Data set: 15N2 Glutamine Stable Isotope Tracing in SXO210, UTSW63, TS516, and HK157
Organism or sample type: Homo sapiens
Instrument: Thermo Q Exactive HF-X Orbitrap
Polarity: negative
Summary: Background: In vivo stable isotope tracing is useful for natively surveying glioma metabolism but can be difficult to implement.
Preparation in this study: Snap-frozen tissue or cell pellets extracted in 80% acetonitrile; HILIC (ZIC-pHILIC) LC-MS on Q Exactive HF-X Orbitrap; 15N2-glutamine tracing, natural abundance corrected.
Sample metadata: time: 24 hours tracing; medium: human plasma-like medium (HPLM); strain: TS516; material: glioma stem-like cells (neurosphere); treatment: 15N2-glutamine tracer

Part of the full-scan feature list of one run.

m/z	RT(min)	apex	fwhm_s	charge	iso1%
224.040	7.69	2.5e5	7	-	-
282.777	7.69	2.4e5	6	-	-
78.919	7.69	2.4e5	5	-	-
300.748	7.69	2.3e5	8	-	-
134.894	7.69	2.3e5	13	-	-
270.966	7.69	2.1e5	6	-	-
80.965	7.69	1.9e5	6	-	-
226.016	7.69	1.8e5	9	-	-
302.746	7.69	1.6e5	9	-	-
210.842	7.69	1.5e5	6	-	-
166.860	7.69	1.5e5	10	-	-
275.935	7.69	1.3e5	8	-	-
227.080	7.69	1.2e5	8	-	-
298.751	7.69	1.1e5	8	-	-
226.816	7.69	1.1e5	10	-	-
224.819	7.69	1.0e5	5	-	-
190.039	7.69	1.0e5	8	-	-
173.056	7.69	9.5e4	14	-	-
316.722	7.69	8.7e4	14	-	-
137.035	7.69	8.0e4	16	-	-
184.831	7.69	7.0e4	9	-	-
219.034	7.69	6.7e4	7	-	-
318.719	7.69	6.6e4	5	-	-
182.834	7.69	6.2e4	5	-	-
110.975	7.69	5.6e4	5	-	-
247.908	7.69	4.7e4	7	-	-
203.927	7.69	4.2e4	6	-	-
331.071	7.71	7.4e5	7	1	13
257.924	7.71	6.8e5	8	-	-
289.117	7.71	5.5e5	6	-	-
259.920	7.71	5.2e5	8	1	14
94.018	7.71	4.8e5	8	-	-
276.931	7.71	4.7e5	8	-	-
329.922	7.71	4.3e5	8	-	-
406.902	7.71	3.8e5	8	-	-
181.015	7.71	2.4e5	18	-	-
156.043	7.71	2.3e5	7	-	-
146.866	7.71	2.2e5	6	-	-
163.840	7.71	2.2e5	7	-	-
165.040	7.71	1.4e5	10	-	-
173.968	7.71	1.4e5	7	-	-
270.909	7.71	1.3e5	6	-	-
196.065	7.71	1.2e5	14	-	-
277.931	7.71	1.1e5	8	-	-
205.026	7.71	1.0e5	34	-	-
136.891	7.71	7.5e4	11	-	-
128.892	7.73	7.3e5	5	-	-
108.012	7.73	4.9e5	6	-	-
380.905	7.73	3.7e5	8	-	-
112.896	7.73	3.1e5	8	-	-
332.068	7.73	2.8e5	7	-	-
142.973	7.73	2.2e5	5	-	-
196.074	7.73	2.1e5	7	-	-
356.915	7.73	1.8e5	6	-	-
379.909	7.73	1.7e5	7	-	-
315.041	7.73	1.7e5	7	-	-
137.940	7.73	1.6e5	10	-	-
166.039	7.73	8.2e4	8	-	-
162.842	7.73	8.2e4	5	-	-
355.919	7.73	8.1e4	6	-	-
112.897	7.73	6.1e4	9	-	-
346.891	7.75	5.4e5	6	-	-
311.912	7.75	4.7e5	6	-	-
260.917	7.75	2.9e5	8	-	-
211.931	7.75	2.7e5	9	-	-
440.872	7.75	2.7e5	5	-	-
112.999	7.75	2.7e5	41	-	-
348.888	7.75	2.6e5	6	-	-
224.852	7.75	1.9e5	15	-	-
246.057	7.75	1.8e5	10	-	-
212.928	7.75	1.8e5	7	-	-
165.837	7.75	1.7e5	7	-	-
233.924	7.75	1.5e5	8	-	-
74.940	7.75	1.5e5	6	-	-
96.015	7.75	1.4e5	8	-	-
328.925	7.75	1.1e5	7	-	-
330.061	7.75	1.0e5	7	-	-
225.013	7.75	7.6e4	11	-	-
358.912	7.75	6.9e4	5	-	-
152.886	7.75	6.8e4	13	-	-
321.027	7.75	5.1e4	23	-	-
384.831	7.75	4.5e4	43	-	-
283.029	7.77	6.8e5	8	-	-
197.958	7.77	6.6e5	8	-	-
331.918	7.77	5.7e5	10	-	-
254.938	7.77	5.1e5	8	-	-
174.964	7.77	4.9e5	7	-	-
234.931	7.77	4.3e5	7	-	-
302.927	7.77	3.5e5	8	-	-
309.102	7.77	3.5e5	7	-	-
306.076	7.77	3.3e5	7	-	-
199.954	7.77	3.2e5	7	-	-
251.945	7.77	3.1e5	8	-	-
125.006	7.77	3.0e5	6	-	-
272.999	7.77	2.9e5	5	-	-
343.994	7.77	2.8e5	8	-	-
176.961	7.77	2.5e5	5	-	-
133.988	7.77	2.5e5	8	-	-
200.951	7.77	2.5e5	6	-	-
236.928	7.77	2.3e5	6	-	-
125.004	7.77	2.3e5	5	-	-
102.019	7.77	2.2e5	26	-	-
253.941	7.77	2.2e5	9	-	-
321.965	7.77	2.0e5	5	-	-
282.033	7.77	1.9e5	9	-	-
351.976	7.77	1.8e5	8	-	-
293.175	7.77	1.8e5	13	-	-
228.013	7.77	1.7e5	9	-	-
146.054	7.77	1.6e5	11	-	-
286.880	7.77	1.6e5	6	-	-
168.836	7.77	1.6e5	14	-	-
325.184	7.77	1.5e5	24	-	-
301.931	7.77	1.5e5	8	-	-
129.019	7.77	1.4e5	9	-	-
150.889	7.77	1.4e5	14	-	-
224.024	7.77	1.3e5	5	-	-
278.938	7.77	1.3e5	5	-	-
404.892	7.77	1.3e5	5	-	-
216.970	7.77	1.2e5	8	-	-
132.946	7.77	1.1e5	10	-	-
141.020	7.77	1.1e5	38	-	-
327.181	7.77	1.0e5	15	-	-
300.892	7.77	9.5e4	9	-	-
341.109	7.77	9.3e4	15	-	-
320.006	7.77	8.8e4	6	-	-
131.035	7.77	8.4e4	31	-	-
168.948	7.77	7.7e4	60	-	-
168.986	7.77	6.9e4	13	-	-
224.956	7.77	6.7e4	8	-	-
386.921	7.77	6.6e4	5	-	-
157.050	7.77	6.2e4	17	-	-
138.031	7.77	6.0e4	22	-	-
139.007	7.77	5.4e4	28	-	-
403.095	7.79	7.0e5	5	-	-
182.035	7.79	5.2e5	9	-	-
249.022	7.79	4.6e5	6	-	-
285.989	7.79	4.2e5	6	-	-
115.999	7.79	3.7e5	9	-	-
181.038	7.79	3.4e5	6	-	-
379.135	7.79	3.3e5	5	-	-
224.854	7.79	2.9e5	7	-	-
147.052	7.79	2.9e5	10	-	-
405.092	7.79	2.9e5	5	-	-
378.097	7.79	2.6e5	6	1	41
321.049	7.79	2.5e5	5	-	-
185.029	7.79	2.5e5	9	-	-
199.937	7.79	2.3e5	7	-	-
184.032	7.79	2.2e5	7	-	-
170.833	7.79	2.1e5	14	-	-
171.031	7.79	1.7e5	5	-	-
239.924	7.79	1.7e5	7	-	-
299.024	7.79	1.6e5	8	-	-
159.984	7.79	1.5e5	7	-	-
217.023	7.79	1.5e5	10	-	-
241.921	7.79	1.4e5	8	-	-
389.787	7.79	1.4e5	9	-	-
245.114	7.79	1.4e5	7	-	-
315.854	7.79	1.3e5	7	-	-
373.812	7.79	1.3e5	10	-	-
371.815	7.79	1.3e5	10	-	-
217.048	7.79	1.3e5	9	-	-
313.857	7.79	1.2e5	6	-	-
297.883	7.79	1.2e5	6	-	-
176.056	7.79	1.2e5	11	-	-
109.019	7.79	1.2e5	10	-	-
127.015	7.79	1.2e5	14	-	-
231.018	7.79	1.1e5	9	-	-
334.912	7.79	9.9e4	9	-	-
255.898	7.79	9.8e4	7	-	-
111.947	7.79	9.4e4	6	-	-
138.019	7.79	7.5e4	18	-	-
185.081	7.79	6.7e4	9	-	-
86.025	7.79	6.1e4	47	-	-
132.954	7.81	5.5e5	5	-	-
123.982	7.81	5.0e5	10	-	-
173.082	7.81	3.4e5	6	-	-
367.105	7.81	2.5e5	9	-	-
146.092	7.81	2.2e5	6	-	-
318.051	7.81	2.0e5	7	-	-
146.062	7.81	1.4e5	8	-	-
293.055	7.81	1.4e5	7	-	-
171.066	7.81	6.2e4	32	-	-
387.789	7.81	6.1e4	9	-	-
323.037	7.83	3.6e5	9	-	-
145.057	7.83	1.5e5	7	-	-
299.965	7.83	1.3e5	15	-	-
576.030	7.83	1.0e5	7	-	-
109.040	7.83	7.5e4	11	-	-
140.986	7.83	6.3e4	26	-	-
185.118	7.83	6.0e4	28	-	-
145.071	7.83	4.6e4	6	-	-
325.125	7.83	4.2e4	9	-	-
127.001	7.83	3.8e4	13	-	-
145.094	7.85	3.2e5	9	-	-
92.929	7.85	1.0e5	5	-	-
278.947	7.85	9.1e4	7	-	-
183.035	7.85	8.8e4	9	-	-
102.069	7.85	8.7e4	9	-	-
272.032	7.85	8.0e4	15	-	-
736.034	7.85	6.8e4	5	-	-
